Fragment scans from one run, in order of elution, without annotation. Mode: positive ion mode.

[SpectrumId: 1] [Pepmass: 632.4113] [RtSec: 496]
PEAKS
  167.051 15
  248.126 26
  266.141 41
  284.143 29
  293.175 23
  356.069 18
  379.211 13
  460.262 13
  572.395 14
  632.414 100
//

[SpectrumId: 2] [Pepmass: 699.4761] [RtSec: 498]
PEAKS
  163.151 8
  173.077 14
  360.323 100
  361.328 40
  447.282 8
  505.338 7
  531.422 7
  563.382 7
  697.342 6
  699.476 83
//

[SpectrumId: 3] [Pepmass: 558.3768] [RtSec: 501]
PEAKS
  177.087 17
  272.125 17
  290.140 15
  334.126 29
  446.259 100
  447.262 20
  448.273 20
  498.358 16
  500.368 22
  558.379 92
//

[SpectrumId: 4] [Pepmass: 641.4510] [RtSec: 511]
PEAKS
  239.086 16
  247.128 17
  317.192 44
  336.205 16
  382.284 15
  475.338 16
  477.319 100
  478.323 36
  639.392 22
  641.454 72
//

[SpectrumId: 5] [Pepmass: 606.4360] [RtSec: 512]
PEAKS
  149.092 35
  217.117 32
  235.132 31
  258.150 36
  276.157 100
  322.161 34
  336.178 58
  434.291 70
  494.308 27
  606.436 53
//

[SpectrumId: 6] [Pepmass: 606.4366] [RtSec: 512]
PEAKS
  217.120 33
  258.145 37
  259.146 29
  276.158 57
  295.203 100
  322.164 60
  336.179 61
  434.286 29
  494.312 34
  606.430 38
//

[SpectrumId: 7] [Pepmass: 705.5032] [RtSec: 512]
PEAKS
  270.133 16
  327.073 27
  332.216 17
  364.361 16
  453.218 55
  561.351 20
  579.360 100
  580.349 28
  702.472 17
  705.495 86
//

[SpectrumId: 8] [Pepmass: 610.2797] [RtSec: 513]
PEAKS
  105.068 5
  189.124 6
  217.155 11
  281.148 5
  295.203 100
  296.206 19
  356.108 10
  443.292 4
  607.431 5
  610.279 17
//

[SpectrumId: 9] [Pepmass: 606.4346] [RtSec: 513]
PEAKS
  217.122 43
  235.130 36
  258.148 41
  276.156 100
  289.082 20
  295.204 79
  322.164 46
  336.179 57
  434.289 26
  606.442 29
//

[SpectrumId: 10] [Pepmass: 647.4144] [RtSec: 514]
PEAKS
  235.125 51
  263.125 20
  281.133 28
  282.135 13
  285.134 13
  535.287 21
  587.384 34
  605.308 13
  645.493 61
  647.413 100
//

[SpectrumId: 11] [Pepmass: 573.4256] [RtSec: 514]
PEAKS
  105.068 18
  177.084 42
  231.134 19
  241.066 18
  247.104 26
  269.970 18
  287.127 18
  359.231 31
  461.296 19
  573.429 100
//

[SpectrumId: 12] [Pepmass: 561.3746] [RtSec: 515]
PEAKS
  162.130 8
  174.031 9
  201.126 9
  237.114 22
  251.047 12
  278.157 10
  315.064 8
  377.183 12
  449.251 12
  561.375 100
//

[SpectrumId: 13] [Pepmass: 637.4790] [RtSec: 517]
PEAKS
  223.144 51
  251.134 56
  269.144 79
  311.155 60
  335.193 81
  363.262 54
  381.279 100
  465.325 55
  553.420 67
  577.458 61
//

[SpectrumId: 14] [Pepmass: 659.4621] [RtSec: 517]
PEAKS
  195.102 15
  223.140 19
  239.085 13
  335.203 11
  417.283 14
  443.330 17
  463.273 15
  547.339 29
  600.436 11
  659.460 100
//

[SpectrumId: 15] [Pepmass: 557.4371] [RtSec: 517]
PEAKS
  115.088 5
  125.094 5
  149.095 5
  175.036 4
  221.038 12
  239.048 5
  249.061 6
  276.128 6
  284.813 5
  557.437 100
//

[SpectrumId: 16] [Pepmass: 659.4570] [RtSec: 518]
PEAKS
  195.102 13
  223.146 13
  239.089 28
  333.140 17
  353.210 14
  547.335 13
  577.459 13
  599.438 39
  600.443 12
  659.459 100
//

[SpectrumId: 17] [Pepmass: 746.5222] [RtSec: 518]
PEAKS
  175.129 48
  233.172 92
  389.251 100
  447.289 46
  492.374 58
  505.335 51
  603.527 68
  685.474 76
  686.486 52
  687.489 54
//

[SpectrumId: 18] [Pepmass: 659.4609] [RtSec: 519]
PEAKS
  195.097 11
  223.144 18
  239.091 10
  353.199 12
  381.272 17
  547.328 13
  599.436 71
  600.449 20
  656.462 14
  659.461 100
//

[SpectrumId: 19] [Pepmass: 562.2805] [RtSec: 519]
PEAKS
  189.128 4
  191.140 5
  231.174 4
  233.151 7
  247.205 100
  248.209 21
  356.110 9
  395.297 4
  506.220 3
  562.276 12
//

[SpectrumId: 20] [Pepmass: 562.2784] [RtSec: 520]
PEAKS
  233.153 17
  247.206 100
  248.204 20
  251.042 10
  300.045 7
  316.083 11
  381.275 10
  395.300 8
  506.214 9
  562.287 17
//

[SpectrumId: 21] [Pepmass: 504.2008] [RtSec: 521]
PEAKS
  133.074 14
  175.110 44
  191.139 20
  251.046 100
  252.056 13
  261.222 17
  287.078 12
  307.178 13
  390.208 13
  504.198 24
//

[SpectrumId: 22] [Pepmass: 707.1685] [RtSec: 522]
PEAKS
  300.057 10
  327.078 33
  357.061 10
  453.229 17
  454.221 11
  579.354 28
  580.374 17
  581.361 10
  705.506 26
  707.175 100
//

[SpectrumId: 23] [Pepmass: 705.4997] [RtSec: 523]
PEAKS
  223.068 16
  299.051 21
  327.078 51
  341.012 21
  355.069 28
  371.114 15
  453.223 50
  454.219 15
  564.503 30
  579.359 100
//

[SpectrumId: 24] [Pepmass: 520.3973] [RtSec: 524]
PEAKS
  149.095 7
  190.121 12
  191.104 36
  232.131 17
  250.142 100
  251.146 15
  278.134 16
  296.145 29
  408.276 16
  520.394 56
//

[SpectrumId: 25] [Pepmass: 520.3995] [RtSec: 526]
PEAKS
  149.096 15
  191.105 32
  208.128 10
  232.135 11
  250.143 100
  251.148 14
  278.137 17
  296.148 30
  408.275 11
  520.400 38
//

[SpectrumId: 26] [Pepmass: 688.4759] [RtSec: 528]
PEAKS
  251.087 5
  262.142 5
  290.136 9
  308.147 29
  516.328 18
  576.370 6
  628.445 19
  630.457 9
  686.451 11
  688.477 100
//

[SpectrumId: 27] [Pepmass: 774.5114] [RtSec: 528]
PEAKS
  288.155 9
  334.167 13
  366.371 17
  505.331 11
  602.363 13
  621.436 10
  714.493 19
  715.511 10
  772.480 14
  774.514 100
//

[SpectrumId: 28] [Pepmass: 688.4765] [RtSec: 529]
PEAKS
  262.142 14
  290.135 10
  308.148 18
  309.150 9
  516.328 17
  576.348 19
  628.453 16
  629.462 15
  686.456 22
  688.476 100
//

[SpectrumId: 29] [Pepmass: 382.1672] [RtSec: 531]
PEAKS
  165.978 29
  166.985 15
  168.982 3
  199.964 100
  200.933 4
  200.965 9
  201.968 3
  202.962 4
  269.230 4
  273.223 3
//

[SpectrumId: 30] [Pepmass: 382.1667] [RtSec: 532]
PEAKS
  165.975 34
  166.984 16
  196.179 3
  199.963 100
  200.962 9
  201.962 13
  256.253 2
  339.220 2
//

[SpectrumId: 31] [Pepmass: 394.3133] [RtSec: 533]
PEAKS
  114.088 11
  135.029 19
  137.040 100
  137.131 13
  138.044 25
  167.991 30
  205.190 12
  224.196 11
  295.280 11
  392.387 54
//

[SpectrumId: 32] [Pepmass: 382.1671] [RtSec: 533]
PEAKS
  165.978 26
  166.004 3
  166.984 15
  167.974 3
  169.973 3
  199.966 100
  200.968 9
  201.962 7
  201.993 3
  340.354 3
//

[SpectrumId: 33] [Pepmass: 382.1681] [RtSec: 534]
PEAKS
  165.978 28
  166.984 25
  168.001 3
  199.965 100
  200.196 3
  200.967 5
  201.960 6
  284.299 7
  340.359 29
  341.359 7
//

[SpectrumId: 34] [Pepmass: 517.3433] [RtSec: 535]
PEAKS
  251.044 100
  253.040 9
  307.112 52
  308.119 12
  363.133 8
  363.171 71
  364.176 19
  367.169 8
  419.235 18
  515.362 7
//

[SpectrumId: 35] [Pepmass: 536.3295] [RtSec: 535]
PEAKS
  253.043 83
  273.800 22
  282.277 36
  307.107 23
  309.102 99
  310.107 48
  365.167 100
  366.175 23
  421.227 28
  497.279 30
//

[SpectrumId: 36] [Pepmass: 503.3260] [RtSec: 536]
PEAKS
  191.143 8
  217.115 10
  251.045 100
  252.041 10
  269.058 7
  302.796 7
  304.906 8
  317.221 7
  375.103 7
  377.187 20
//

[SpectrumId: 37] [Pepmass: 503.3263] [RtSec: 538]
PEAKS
  105.069 17
  109.109 20
  142.019 15
  153.074 20
  167.988 15
  249.182 19
  251.047 100
  252.053 26
  295.201 18
  460.304 16
//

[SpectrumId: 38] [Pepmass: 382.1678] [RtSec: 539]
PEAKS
  165.978 22
  166.985 25
  167.972 3
  168.988 3
  199.965 100
  200.966 6
  201.960 4
  298.311 30
  299.318 15
  380.379 11
//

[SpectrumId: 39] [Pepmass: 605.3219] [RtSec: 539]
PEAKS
  98.976 11
  130.938 14
  167.989 10
  170.968 100
  177.086 32
  181.045 50
  191.141 11
  196.172 10
  251.146 18
  603.404 9
//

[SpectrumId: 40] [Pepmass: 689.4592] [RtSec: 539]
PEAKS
  95.082 49
  173.125 50
  190.906 51
  210.073 44
  236.159 43
  308.218 50
  309.133 76
  577.347 100
  603.459 49
  687.487 90
//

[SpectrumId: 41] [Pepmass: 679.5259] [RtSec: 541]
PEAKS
  115.085 13
  279.135 64
  307.197 19
  353.207 36
  391.259 100
  409.270 16
  466.327 13
  521.390 31
  621.407 13
  679.521 39
//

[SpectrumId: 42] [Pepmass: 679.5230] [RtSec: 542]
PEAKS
  279.136 56
  307.205 24
  391.260 100
  392.276 21
  409.259 30
  465.338 34
  483.347 29
  521.400 79
  522.394 30
  595.461 21
//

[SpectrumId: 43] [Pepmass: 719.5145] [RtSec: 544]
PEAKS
  123.115 17
  267.082 19
  327.076 35
  453.225 20
  467.228 32
  579.361 32
  580.356 23
  593.376 100
  594.371 26
  719.508 94
//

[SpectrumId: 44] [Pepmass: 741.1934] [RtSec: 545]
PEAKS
  149.048 28
  225.042 25
  239.093 38
  281.049 80
  299.059 100
  300.057 24
  341.016 32
  355.068 30
  359.027 44
  415.035 45
//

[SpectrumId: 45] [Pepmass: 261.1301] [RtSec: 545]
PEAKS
  173.070 12
  176.112 16
  230.858 9
  261.127 100
//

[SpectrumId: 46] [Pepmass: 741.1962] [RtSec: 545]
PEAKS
  147.061 31
  149.041 40
  167.053 28
  281.048 56
  283.047 29
  299.060 100
  341.016 55
  355.068 30
  359.027 33
  415.031 32
//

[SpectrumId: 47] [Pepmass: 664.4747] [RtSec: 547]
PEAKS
  278.142 10
  303.230 13
  380.205 18
  440.230 9
  492.334 10
  552.356 47
  553.347 10
  622.029 8
  661.487 10
  664.482 100
//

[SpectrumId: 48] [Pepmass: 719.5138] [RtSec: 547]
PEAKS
  95.084 19
  141.066 22
  267.079 35
  279.153 17
  453.219 24
  467.226 21
  477.304 20
  579.352 21
  593.374 38
  719.506 100
//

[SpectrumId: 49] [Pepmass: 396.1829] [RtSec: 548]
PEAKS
  148.102 5
  165.977 32
  166.983 36
  175.146 8
  199.964 100
  200.966 11
  201.964 9
  202.965 9
  306.142 5
  313.324 5
//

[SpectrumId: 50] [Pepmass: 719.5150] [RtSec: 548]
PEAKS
  195.004 37
  267.086 73
  285.100 40
  327.076 49
  431.137 32
  453.229 44
  467.239 56
  580.355 39
  593.374 58
  719.509 100
//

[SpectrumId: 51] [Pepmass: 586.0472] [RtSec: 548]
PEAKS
  131.081 21
  143.080 15
  173.130 76
  174.135 15
  310.933 16
  393.959 17
  475.996 17
  558.017 100
  559.020 30
  586.045 35
//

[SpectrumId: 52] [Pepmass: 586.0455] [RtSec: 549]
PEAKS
  142.937 11
  173.132 31
  174.134 20
  259.173 10
  558.015 100
  559.022 11
  561.872 12
  583.286 12
  583.492 10
  586.044 31
//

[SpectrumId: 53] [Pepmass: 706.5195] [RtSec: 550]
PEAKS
  306.130 18
  316.131 13
  418.252 13
  436.270 17
  453.208 18
  482.268 42
  579.354 32
  594.401 84
  595.421 14
  706.528 100
//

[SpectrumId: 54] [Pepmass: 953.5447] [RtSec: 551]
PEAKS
  415.173 17
  471.234 20
  563.227 100
  564.227 53
  619.286 68
  620.286 31
  675.350 59
  676.353 18
  731.418 41
  732.421 18
//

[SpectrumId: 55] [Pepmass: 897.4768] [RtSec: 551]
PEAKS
  107.046 11
  149.058 10
  163.112 16
  471.234 11
  563.229 100
  564.226 30
  619.291 52
  620.301 33
  621.290 11
  675.359 26
//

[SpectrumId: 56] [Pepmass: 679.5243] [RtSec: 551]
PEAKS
  279.135 97
  335.196 76
  353.218 33
  391.261 100
  409.281 36
  465.332 73
  466.338 39
  467.329 38
  595.464 33
  679.518 69
//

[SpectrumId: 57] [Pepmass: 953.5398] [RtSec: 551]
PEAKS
  149.059 30
  163.110 28
  205.123 24
  563.228 100
  564.237 61
  619.281 47
  620.302 33
  675.354 34
  676.366 38
  731.423 67
//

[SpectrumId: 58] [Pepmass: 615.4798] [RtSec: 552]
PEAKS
  151.075 8
  177.087 100
  178.086 9
  193.118 41
  194.120 14
  195.064 9
  309.201 16
  337.235 19
  338.236 7
  469.347 14
//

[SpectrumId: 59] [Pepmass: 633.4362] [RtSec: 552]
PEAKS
  109.099 14
  151.072 11
  171.064 17
  173.130 11
  195.064 19
  409.181 13
  521.312 29
  523.323 21
  524.332 15
  633.439 100
//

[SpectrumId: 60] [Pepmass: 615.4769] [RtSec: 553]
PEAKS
  169.048 7
  177.088 100
  178.091 16
  193.120 41
  195.066 28
  223.059 19
  241.069 18
  309.205 19
  337.236 19
  469.343 12
//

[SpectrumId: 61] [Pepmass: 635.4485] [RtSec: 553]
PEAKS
  107.090 4
  137.147 4
  469.340 4
  501.254 22
  502.255 4
  521.314 16
  523.318 21
  633.438 28
  633.503 4
  635.449 100
//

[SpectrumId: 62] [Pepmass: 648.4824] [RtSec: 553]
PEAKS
  177.087 77
  190.122 55
  193.123 39
  286.141 100
  304.156 38
  322.166 46
  378.226 90
  434.288 32
  646.255 35
  648.480 75
//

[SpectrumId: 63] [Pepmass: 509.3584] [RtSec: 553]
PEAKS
  156.110 17
  254.251 10
  258.107 11
  267.099 11
  285.113 12
  326.813 10
  356.199 11
  397.238 25
  425.321 10
  509.359 100
//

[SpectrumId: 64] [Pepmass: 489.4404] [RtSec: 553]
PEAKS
  97.063 16
  143.082 56
  167.993 23
  171.121 15
  189.086 19
  284.292 37
  364.352 100
  365.361 39
  420.419 22
  487.310 18
//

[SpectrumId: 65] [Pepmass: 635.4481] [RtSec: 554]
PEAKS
  109.098 5
  219.097 5
  364.358 5
  501.260 37
  502.266 5
  521.308 16
  523.330 22
  524.333 9
  633.430 31
  635.448 100
//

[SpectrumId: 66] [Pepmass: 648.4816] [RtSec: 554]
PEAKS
  177.084 15
  190.124 15
  276.162 32
  286.143 100
  350.171 14
  360.218 16
  378.230 76
  379.230 13
  406.223 43
  648.480 28
//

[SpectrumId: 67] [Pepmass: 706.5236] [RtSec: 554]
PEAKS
  246.143 26
  290.140 22
  306.131 20
  334.134 19
  336.142 25
  370.155 25
  482.273 30
  579.354 47
  594.398 45
  706.514 100
//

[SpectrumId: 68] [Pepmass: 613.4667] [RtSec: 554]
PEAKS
  151.072 41
  169.048 75
  177.088 61
  193.118 39
  195.065 41
  197.076 45
  221.041 100
  223.057 31
  239.054 59
  241.070 87
//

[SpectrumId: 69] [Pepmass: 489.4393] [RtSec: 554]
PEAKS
  135.114 13
  143.080 12
  182.190 34
  252.227 20
  284.292 100
  285.296 40
  364.362 26
  365.359 16
  420.419 34
  486.504 11
//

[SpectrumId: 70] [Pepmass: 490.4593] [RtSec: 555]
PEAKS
  182.187 29
  183.191 17
  253.231 15
  284.297 100
  285.296 25
  285.336 14
  364.353 28
  420.423 73
  421.428 15
  490.465 28
//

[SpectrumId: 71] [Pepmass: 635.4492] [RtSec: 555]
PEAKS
  197.077 10
  409.193 8
  501.260 10
  521.308 36
  521.347 14
  522.319 11
  523.326 22
  524.332 11
  633.441 69
  635.449 100
//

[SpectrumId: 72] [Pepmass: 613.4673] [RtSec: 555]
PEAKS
  151.074 45
  169.049 57
  169.082 21
  177.086 48
  179.032 22
  195.060 43
  197.078 35
  221.044 33
  223.056 61
  241.069 100
//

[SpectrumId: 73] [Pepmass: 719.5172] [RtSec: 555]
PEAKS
  257.216 32
  310.140 28
  327.075 40
  453.212 65
  454.218 47
  467.232 37
  579.356 72
  593.371 94
  594.381 46
  719.507 100
//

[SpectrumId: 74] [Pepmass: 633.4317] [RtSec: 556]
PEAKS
  197.079 17
  198.080 5
  297.260 6
  409.185 8
  465.242 7
  521.309 37
  522.323 9
  577.374 6
  631.487 5
  633.430 100
//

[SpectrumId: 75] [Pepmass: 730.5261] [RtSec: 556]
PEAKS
  195.098 7
  210.074 6
  237.076 10
  239.085 6
  340.206 10
  442.276 7
  616.393 9
  618.400 16
  728.489 13
  730.518 100
//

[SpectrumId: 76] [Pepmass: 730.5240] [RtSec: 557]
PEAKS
  237.068 13
  255.083 11
  312.212 9
  340.213 6
  618.406 7
  619.389 6
  668.536 6
  727.480 10
  728.507 21
  730.525 100
//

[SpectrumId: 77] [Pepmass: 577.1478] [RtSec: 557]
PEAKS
  187.113 59
  215.180 24
  229.161 13
  243.174 52
  354.095 17
  382.163 15
  410.159 100
  411.159 33
  412.155 19
  577.144 39
//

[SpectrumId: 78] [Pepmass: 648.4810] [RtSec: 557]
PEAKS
  190.121 79
  245.116 45
  286.143 100
  304.156 62
  322.169 63
  360.219 42
  378.230 46
  535.324 50
  536.321 36
  646.261 91
//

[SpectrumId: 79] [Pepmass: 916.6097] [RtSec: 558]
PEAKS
  192.006 10
  314.188 12
  332.181 11
  360.174 16
  379.188 11
  385.137 9
  416.175 9
  748.522 8
  804.472 9
  916.607 100
//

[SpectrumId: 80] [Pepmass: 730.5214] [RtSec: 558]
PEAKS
  166.077 14
  237.072 20
  294.132 42
  305.180 14
  394.399 21
  477.329 18
  618.394 28
  621.359 16
  728.514 26
  730.526 100
//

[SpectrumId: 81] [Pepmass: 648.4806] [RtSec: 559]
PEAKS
  190.122 74
  193.048 75
  211.057 72
  229.072 100
  245.120 60
  286.144 91
  294.134 76
  304.152 94
  350.158 48
  475.303 62
//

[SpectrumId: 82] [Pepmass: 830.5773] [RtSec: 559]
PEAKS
  307.171 6
  334.133 6
  334.162 15
  352.181 6
  658.452 9
  770.540 18
  772.563 7
  828.130 6
  828.553 18
  830.575 100
//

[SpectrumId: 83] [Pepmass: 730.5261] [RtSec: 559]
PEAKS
  202.121 16
  237.070 32
  266.136 16
  294.130 36
  295.141 18
  391.279 65
  477.323 41
  589.448 15
  728.512 32
  730.525 100
//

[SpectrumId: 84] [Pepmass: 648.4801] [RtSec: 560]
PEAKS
  190.122 51
  211.057 33
  229.070 62
  245.112 30
  286.141 90
  294.131 100
  304.154 84
  322.168 36
  490.349 33
  535.317 31
//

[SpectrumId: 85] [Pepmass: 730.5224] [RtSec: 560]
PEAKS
  167.988 14
  239.092 16
  294.135 34
  299.112 15
  391.280 74
  477.321 27
  560.259 40
  561.267 35
  562.264 20
  730.527 100
//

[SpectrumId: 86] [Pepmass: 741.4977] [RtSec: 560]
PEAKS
  167.045 7
  195.009 7
  247.068 6
  283.119 7
  306.137 6
  308.151 15
  310.094 9
  372.201 6
  395.208 7
  741.501 100
//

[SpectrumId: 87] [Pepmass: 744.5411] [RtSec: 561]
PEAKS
  173.087 10
  233.086 10
  521.277 14
  521.307 11
  574.394 13
  631.392 10
  632.411 14
  741.496 38
  742.510 42
  744.540 100
//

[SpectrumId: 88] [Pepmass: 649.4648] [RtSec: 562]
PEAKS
  185.086 5
  213.075 7
  295.078 6
  365.189 6
  378.226 5
  537.334 26
  538.338 5
  589.438 11
  647.441 28
  649.461 100
//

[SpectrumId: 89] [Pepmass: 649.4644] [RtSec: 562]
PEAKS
  139.074 5
  213.075 23
  294.131 12
  425.202 5
  537.332 16
  538.343 6
  589.450 9
  590.444 5
  647.451 26
  649.459 100
//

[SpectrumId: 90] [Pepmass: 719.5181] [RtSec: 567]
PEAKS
  244.135 38
  262.139 30
  290.140 36
  306.131 44
  308.147 100
  453.208 24
  497.276 36
  579.362 26
  593.368 25
  719.515 61
//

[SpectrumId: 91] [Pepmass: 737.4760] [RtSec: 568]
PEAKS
  216.133 2
  244.131 2
  280.150 2
  290.137 2
  308.145 5
  575.436 5
  576.433 2
  594.405 2
  719.531 2
  737.479 100
//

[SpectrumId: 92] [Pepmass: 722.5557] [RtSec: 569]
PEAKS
  244.135 16
  251.093 28
  262.144 32
  290.140 30
  308.151 100
  309.155 19
  453.227 15
  593.373 12
  719.525 17
  720.524 13
//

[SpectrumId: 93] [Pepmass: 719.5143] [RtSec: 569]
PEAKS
  173.130 26
  174.136 26
  234.151 20
  262.139 18
  308.146 100
  453.215 52
  467.232 26
  579.348 27
  593.373 35
  719.520 52
//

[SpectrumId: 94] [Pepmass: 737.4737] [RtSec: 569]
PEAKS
  115.078 4
  174.129 4
  252.180 4
  302.204 7
  308.149 21
  453.216 7
  575.427 15
  682.478 4
  735.446 4
  737.468 100
//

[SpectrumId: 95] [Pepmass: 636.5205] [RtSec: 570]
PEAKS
  190.120 21
  192.136 29
  216.100 20
  218.117 18
  220.096 38
  262.107 59
  263.108 21
  264.123 100
  265.126 32
  280.116 22
//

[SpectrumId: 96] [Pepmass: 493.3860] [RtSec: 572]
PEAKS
  187.143 5
  223.127 7
  269.134 23
  271.793 4
  318.780 8
  381.260 94
  382.233 6
  382.265 15
  408.787 5
  493.385 100
//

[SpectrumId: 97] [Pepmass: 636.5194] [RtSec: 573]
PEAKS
  163.110 9
  190.124 16
  191.130 7
  192.138 23
  218.116 17
  236.128 21
  246.112 9
  264.124 100
  265.126 21
  282.135 10
//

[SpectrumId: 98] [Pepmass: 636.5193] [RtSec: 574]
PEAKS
  150.091 9
  163.110 9
  190.121 12
  192.138 27
  218.116 9
  236.126 26
  264.121 100
  265.125 16
  327.076 13
  580.357 8
//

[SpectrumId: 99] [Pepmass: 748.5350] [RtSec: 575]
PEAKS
  182.086 17
  312.211 15
  576.385 14
  666.535 14
  667.527 27
  688.516 72
  689.510 23
  690.521 16
  746.520 15
  748.533 100
//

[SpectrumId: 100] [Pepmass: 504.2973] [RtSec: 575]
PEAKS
  131.084 10
  137.033 6
  167.989 100
  168.995 13
  169.991 10
  177.163 7
  200.172 6
  243.090 6
  287.148 6
  376.208 6
//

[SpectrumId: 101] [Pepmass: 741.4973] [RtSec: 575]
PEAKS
  161.035 9
  242.132 11
  264.159 11
  308.150 11
  575.437 47
  576.417 19
  682.498 16
  739.484 44
  739.552 19
  741.501 100
//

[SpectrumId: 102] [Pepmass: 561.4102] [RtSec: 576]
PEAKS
  123.113 15
  194.934 14
  225.031 34
  283.288 17
  337.162 48
  338.157 26
  449.281 100
  450.288 22
  559.380 28
  561.407 78
//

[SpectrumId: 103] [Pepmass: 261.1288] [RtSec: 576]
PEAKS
  167.080 8
  188.115 6
  210.897 9
  230.056 5
  233.886 6
  241.887 8
  259.153 10
  261.126 100
//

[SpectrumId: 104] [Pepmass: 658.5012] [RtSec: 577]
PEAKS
  160.086 13
  179.064 13
  432.226 15
  434.247 16
  544.355 38
  545.361 16
  546.384 56
  547.369 20
  656.482 91
  658.497 100
//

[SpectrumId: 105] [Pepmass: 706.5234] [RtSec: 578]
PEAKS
  177.086 98
  193.121 29
  265.175 74
  266.177 22
  337.232 82
  338.243 17
  409.291 18
  497.384 29
  595.397 18
  706.531 100
//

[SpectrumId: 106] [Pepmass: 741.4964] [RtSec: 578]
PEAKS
  159.041 9
  222.161 10
  281.197 11
  295.078 12
  481.267 10
  575.424 19
  664.262 9
  739.492 59
  739.561 12
  741.501 100
//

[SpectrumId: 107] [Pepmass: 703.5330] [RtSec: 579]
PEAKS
  177.086 100
  178.090 18
  193.119 25
  265.176 52
  266.182 13
  337.231 66
  338.227 12
  355.067 11
  425.309 20
  548.397 13
//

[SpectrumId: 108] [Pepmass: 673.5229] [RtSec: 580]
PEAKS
  177.087 100
  178.088 6
  179.102 6
  193.118 27
  235.167 5
  265.175 26
  337.230 43
  409.290 4
  425.318 8
  497.368 4
//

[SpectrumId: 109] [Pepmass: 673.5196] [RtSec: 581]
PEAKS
  177.087 100
  178.091 12
  193.118 34
  249.146 4
  265.174 22
  337.232 39
  338.235 5
  353.270 6
  425.326 10
  497.378 12
//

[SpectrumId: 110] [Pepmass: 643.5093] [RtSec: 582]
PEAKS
  177.087 100
  178.085 5
  179.102 5
  193.117 47
  194.122 7
  337.234 46
  338.234 6
  353.270 5
  497.382 17
  498.384 4
//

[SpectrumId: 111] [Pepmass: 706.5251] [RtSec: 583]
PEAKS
  167.996 19
  260.125 24
  343.022 16
  349.190 15
  362.199 18
  390.185 15
  550.410 18
  594.402 56
  595.411 42
  706.522 100
//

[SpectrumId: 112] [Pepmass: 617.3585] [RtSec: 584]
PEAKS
  219.172 100
  220.174 20
  289.125 12
  333.116 21
  351.123 27
  351.172 7
  477.985 8
  540.006 19
  540.050 9
  615.361 8
//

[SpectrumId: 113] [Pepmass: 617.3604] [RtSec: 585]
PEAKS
  97.096 14
  163.108 15
  219.170 100
  220.179 32
  333.111 40
  337.119 10
  351.129 24
  539.996 21
  559.019 11
  614.576 10
//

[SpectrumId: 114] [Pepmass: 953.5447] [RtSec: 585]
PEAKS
  107.047 14
  163.112 15
  563.231 100
  564.235 38
  619.289 40
  620.295 33
  675.344 29
  676.360 27
  731.416 47
  732.419 19
//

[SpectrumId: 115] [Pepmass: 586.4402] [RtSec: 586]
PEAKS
  362.184 12
  418.250 19
  419.251 5
  474.256 4
  474.313 100
  475.316 25
  476.309 4
  477.312 5
  530.378 26
  531.378 7
//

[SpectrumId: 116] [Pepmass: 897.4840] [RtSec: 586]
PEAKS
  163.110 19
  416.182 10
  563.228 100
  564.229 33
  565.234 13
  619.295 42
  620.290 17
  675.290 11
  675.339 40
  676.366 13
//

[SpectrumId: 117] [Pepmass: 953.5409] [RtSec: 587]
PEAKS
  163.109 24
  415.170 11
  563.232 100
  564.232 17
  619.291 54
  620.298 15
  675.356 22
  676.352 16
  731.419 36
  732.423 13
//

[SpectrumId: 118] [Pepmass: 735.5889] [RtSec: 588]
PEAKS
  163.109 16
  164.113 15
  279.129 19
  297.146 10
  391.255 100
  392.260 11
  410.272 18
  521.395 24
  522.395 25
  735.591 22
//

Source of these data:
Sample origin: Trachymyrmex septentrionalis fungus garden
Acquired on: maXis
Study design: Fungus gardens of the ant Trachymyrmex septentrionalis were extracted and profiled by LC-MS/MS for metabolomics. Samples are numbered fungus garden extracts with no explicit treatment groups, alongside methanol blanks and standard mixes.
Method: C18 UHPLC, maXis Q-TOF ESI
Material: fungus garden
Extract: DCM:MeOH 2:1
Dataset: 20180213 NSF FGA metadata MassIVE
Keywords: Fungus-growing Ants, Trachymyrmex septentrionalis
